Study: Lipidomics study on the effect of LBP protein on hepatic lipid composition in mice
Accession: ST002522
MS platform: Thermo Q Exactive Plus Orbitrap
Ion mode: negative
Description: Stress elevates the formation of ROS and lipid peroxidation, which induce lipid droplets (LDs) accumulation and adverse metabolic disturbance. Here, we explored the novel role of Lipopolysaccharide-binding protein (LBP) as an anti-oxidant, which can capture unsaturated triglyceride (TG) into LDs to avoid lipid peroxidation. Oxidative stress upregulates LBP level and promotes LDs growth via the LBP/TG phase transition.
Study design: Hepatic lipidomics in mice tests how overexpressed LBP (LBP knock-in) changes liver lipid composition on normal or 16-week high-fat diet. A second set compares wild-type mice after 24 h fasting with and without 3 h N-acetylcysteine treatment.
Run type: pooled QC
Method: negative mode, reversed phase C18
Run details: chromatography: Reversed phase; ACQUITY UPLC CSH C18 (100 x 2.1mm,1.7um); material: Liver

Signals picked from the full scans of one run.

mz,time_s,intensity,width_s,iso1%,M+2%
309.2050,124,1.4e5,16,-,-
800.2406,124,1.2e5,10,-,-
1025.6273,124,1.1e5,5,-,-
1061.6731,125,8.2e5,12,56,26
487.2871,125,4.7e5,9,-,-
1129.6573,125,2.2e5,16,62,-
745.2914,125,2.1e5,16,-,-
255.2309,127,3.7e5,22,-,-
685.2497,127,2.8e5,12,-,-
215.0905,127,1.5e5,19,-,-
1087.6876,127,1.3e5,10,-,-
584.3158,127,1.2e5,8,-,-
625.3515,127,1.2e5,8,-,-
225.1111,127,7.6e4,14,-,-
638.3633,128,5.5e5,19,-,-
1015.5922,128,3.9e5,8,-,-
556.2994,128,2.0e5,11,-,-
664.3803,128,1.8e5,14,-,-
583.2372,128,1.7e5,11,-,-
242.1742,128,1.2e5,38,-,-
319.2256,128,9.7e4,22,-,-
295.2256,130,8.8e5,11,18,-
301.5455,130,4.6e5,7,-,-
632.3383,130,4.0e5,8,-,-
552.1993,130,2.3e5,12,-,-
336.2521,130,1.4e5,11,-,-
506.3214,131,6.0e5,15,30,-
905.5588,131,4.1e5,8,47,-
536.2362,131,1.9e5,9,-,-
764.2879,131,1.9e5,11,-,-
1083.5794,131,1.6e5,9,-,-
550.2409,131,1.1e5,11,-,-
973.6215,132,8.2e5,11,39,-
588.2499,132,7.1e5,12,29,-
582.2328,132,5.5e5,12,-,-
702.3169,132,4.3e5,14,22,-
650.2203,132,4.2e5,12,-,-
656.2370,132,3.3e5,13,-,-
696.2996,132,3.3e5,19,-,-
927.5402,132,2.5e5,8,-,-
